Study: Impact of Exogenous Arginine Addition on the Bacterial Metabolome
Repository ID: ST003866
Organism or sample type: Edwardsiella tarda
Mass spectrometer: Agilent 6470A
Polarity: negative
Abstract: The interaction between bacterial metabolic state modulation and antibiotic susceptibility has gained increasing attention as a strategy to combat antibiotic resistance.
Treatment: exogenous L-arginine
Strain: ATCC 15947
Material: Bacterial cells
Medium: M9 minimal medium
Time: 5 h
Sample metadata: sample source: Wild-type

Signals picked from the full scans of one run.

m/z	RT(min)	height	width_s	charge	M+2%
114.989	8.81	5.5e5	18	-	-
476.277	8.81	5.0e5	5	-	-
190.927	8.81	4.2e5	18	-	-
385.938	8.81	4.0e5	18	-	-
120.314	8.82	1.0e6	6	-	-
585.331	8.82	7.8e5	5	1	-
362.941	8.82	6.0e5	16	-	-
617.232	8.82	6.0e5	6	-	-
120.317	8.82	4.3e5	5	-	-
481.057	8.83	4.7e5	5	-	-
450.280	8.84	4.9e5	2	-	-
482.278	8.84	3.9e5	4	-	-
538.278	8.85	9.6e5	7	1	-
536.263	8.85	7.7e5	10	-	-
522.283	8.85	4.7e5	6	-	-
577.326	8.87	5.7e5	5	1	-
558.282	8.87	4.7e5	9	-	-
159.978	8.87	3.5e5	18	-	-
294.953	8.88	8.6e5	16	-	-
564.294	8.88	6.3e5	6	1	-
694.319	8.88	5.3e5	5	-	-
112.980	8.88	3.6e5	9	-	-
226.965	8.89	2.0e6	16	1	15
568.288	8.89	5.2e5	7	-	-
452.241	8.90	1.9e6	7	1	-
192.928	8.90	3.2e5	16	-	-
115.896	8.91	5.8e5	35	-	-
146.996	8.91	3.8e5	16	-	-
596.320	8.92	1.1e6	5	1	-
506.249	8.92	3.8e5	5	-	-
580.325	8.92	3.2e5	4	-	-
158.977	8.93	2.6e6	17	-	-
128.958	8.93	6.9e5	22	-	-
396.239	8.93	6.2e5	6	-	-
115.923	8.93	5.2e5	17	-	-
594.304	8.93	4.6e5	9	1	-
130.949	8.93	3.6e5	15	-	-
116.932	8.93	3.2e5	13	-	-
531.195	8.94	2.5e6	5	1	-
580.288	8.94	2.2e6	9	1	-
478.257	8.94	1.7e6	6	1	-
152.995	8.94	1.5e6	7	-	-
599.183	8.94	1.4e6	6	1	-
633.200	8.94	9.2e5	6	1	-
475.207	8.94	8.3e5	6	1	-
465.213	8.94	7.8e5	6	-	-
397.582	8.94	7.8e5	5	-	-
392.880	8.94	7.6e5	5	-	-
667.170	8.94	4.6e5	6	-	-
593.165	8.94	4.2e5	5	-	-
185.021	8.96	6.1e5	6	-	-
505.781	8.97	2.7e6	67	-	-
536.298	8.97	1.3e6	6	1	-
466.256	8.97	1.1e6	5	-	-
521.298	8.97	5.0e5	5	-	-
614.330	8.97	3.4e5	5	-	-
499.280	8.98	3.5e5	6	-	-
113.007	9.00	5.2e5	14	-	-
467.259	9.01	3.9e5	6	-	-
581.525	9.01	3.3e5	9	-	-
476.278	9.02	1.3e6	5	-	-
646.245	9.02	4.1e5	3	-	-
872.205	9.02	4.1e5	7	-	-
860.506	9.03	1.3e6	3	1	-
662.225	9.03	9.0e5	7	-	-
524.235	9.03	6.6e5	5	-	-
872.507	9.03	3.5e5	4	-	-
492.272	9.03	2.4e6	5	1	-
549.256	9.03	2.0e6	4	-	-
465.088	9.03	1.9e6	6	-	-
673.481	9.03	1.7e6	83	-	-
736.227	9.03	1.5e6	7	1	-
618.210	9.03	1.2e6	3	-	-
594.236	9.03	1.0e6	7	-	-
196.037	9.03	8.9e5	5	-	-
103.397	9.03	3.6e5	3	-	-
590.274	9.04	2.0e6	8	1	-
116.323	9.04	1.7e6	4	-	-
461.318	9.04	1.3e6	3	-	-
118.925	9.04	1.3e6	42	-	-
1019.536	9.04	1.2e6	4	1	-
462.291	9.04	1.2e6	3	-	-
103.286	9.04	8.5e5	3	-	-
116.571	9.04	7.7e5	5	-	-
804.216	9.04	7.6e5	7	-	-
224.792	9.04	7.6e5	5	-	-
1087.524	9.04	7.1e5	4	-	-
552.293	9.04	5.3e5	19	-	-
441.252	9.04	4.5e5	6	-	-
232.392	9.04	4.0e5	3	-	-
356.997	9.04	4.0e5	5	-	-
140.010	9.04	3.6e5	6	-	-
313.238	9.04	3.5e5	4	-	-
523.238	9.04	3.4e5	5	-	-
437.023	9.04	3.3e5	30	-	-
103.288	9.04	3.3e5	3	-	-
214.048	9.05	2.6e6	4	-	-
1394.848	9.05	1.8e6	3	1	42
463.620	9.05	1.0e6	4	-	-
576.258	9.05	4.9e5	6	-	-
562.208	9.05	4.8e5	4	-	-
130.971	9.05	6.5e5	9	-	-
943.581	9.05	5.8e5	3	-	-
1416.838	9.05	5.1e5	3	1	-
532.492	9.05	4.8e5	6	-	-
578.328	9.05	3.9e5	3	-	-
465.220	9.06	1.1e6	5	-	-
550.315	9.06	4.3e5	3	-	-
522.234	9.07	1.9e6	6	-	-
538.316	9.07	1.3e6	4	-	-
134.893	9.07	7.1e5	4	-	-
499.279	9.07	5.5e5	10	-	-
431.014	9.07	4.7e5	15	-	-
577.327	9.07	1.1e6	5	-	-
1091.618	9.07	3.8e5	2	-	-
456.244	9.07	3.3e5	3	-	-
546.281	9.08	1.7e6	8	-	-
946.544	9.08	7.3e5	5	-	-
130.937	9.08	3.3e5	16	-	-
175.958	9.08	3.2e5	9	-	-
522.283	9.08	2.7e6	5	1	-
622.300	9.08	8.4e5	10	-	-
659.466	9.08	6.8e5	37	-	-
405.016	9.08	3.8e5	10	-	-
569.337	9.09	7.7e5	4	-	-
646.246	9.09	4.0e5	3	-	-
694.320	9.09	8.6e5	4	1	-
520.302	9.09	3.2e5	3	-	-
120.314	9.10	1.3e6	6	-	-
558.282	9.10	7.0e5	5	1	-
617.232	9.11	5.2e5	5	-	-
120.317	9.11	5.1e5	8	-	-
112.989	9.11	4.3e5	8	-	-
115.924	9.11	4.1e5	10	-	-
484.431	9.11	3.5e5	4	-	-
120.565	9.11	3.2e5	6	-	-
583.351	9.12	1.7e6	4	1	-
112.988	9.12	7.4e5	8	-	-
481.308	9.12	4.6e5	2	-	-
130.950	9.12	3.3e5	7	-	-
494.287	9.12	3.2e5	5	-	-
356.186	9.14	1.3e6	4	1	-
178.962	9.14	9.9e5	11	-	-
190.927	9.14	8.5e5	3	-	-
580.326	9.14	8.4e5	5	1	-
517.305	9.14	4.0e5	5	-	-
134.864	9.14	3.6e5	7	-	-
159.946	9.14	3.2e5	5	-	-
394.891	9.14	3.2e5	5	-	-
596.320	9.15	2.3e6	5	1	-
228.204	9.15	1.3e6	7	-	-
599.182	9.15	8.9e5	5	1	-
113.069	9.15	7.3e5	5	-	-
588.253	9.15	7.3e5	5	1	-
475.207	9.15	7.1e5	6	1	-
294.953	9.15	7.1e5	8	-	-
362.941	9.15	6.2e5	7	-	-
582.880	9.15	5.6e5	11	-	-
656.241	9.15	4.7e5	4	-	-
650.868	9.15	4.5e5	8	-	-
579.306	9.15	4.1e5	7	-	-
158.977	9.16	2.2e6	8	-	-
226.965	9.16	1.8e6	8	1	15
531.196	9.16	1.4e6	5	1	-
592.325	9.16	5.8e5	5	-	-
157.010	9.16	5.7e5	10	-	-
167.010	9.16	4.7e5	6	-	-
221.946	9.16	4.3e5	11	-	-
392.881	9.16	4.0e5	8	-	-
397.581	9.16	3.7e5	7	-	-
373.010	9.16	3.5e5	9	-	-
564.294	9.18	1.7e6	9	1	-
599.346	9.18	1.5e6	5	1	-
396.237	9.18	4.3e5	5	-	-
374.907	9.18	3.5e5	10	-	-
129.974	9.19	2.3e6	11	-	-
521.298	9.19	1.1e6	5	-	-
656.885	9.19	8.1e5	44	-	-
165.040	9.19	5.1e5	11	-	-
518.249	9.19	4.3e5	8	-	-
130.949	9.19	3.9e5	5	-	-
499.781	9.19	3.6e5	6	-	-
581.525	9.20	1.0e6	9	1	-
112.962	9.20	6.5e5	11	-	-
625.197	9.21	6.0e5	3	-	-
493.257	9.22	1.8e6	6	1	-
557.211	9.22	9.8e5	4	-	-
325.184	9.23	2.3e6	12	1	-
860.506	9.23	1.5e6	5	1	-
562.277	9.23	1.3e6	8	-	-
736.227	9.23	1.3e6	10	-	-
804.215	9.23	6.7e5	4	-	-
674.485	9.23	8.5e5	79	-	-
524.235	9.23	7.9e5	2	-	-
618.210	9.23	6.5e5	8	-	-
1087.523	9.23	6.2e5	3	-	-
872.507	9.23	6.1e5	4	-	-
349.011	9.23	3.6e5	10	-	-
113.925	9.24	2.9e6	77	-	-
185.021	9.24	1.4e6	7	-	-
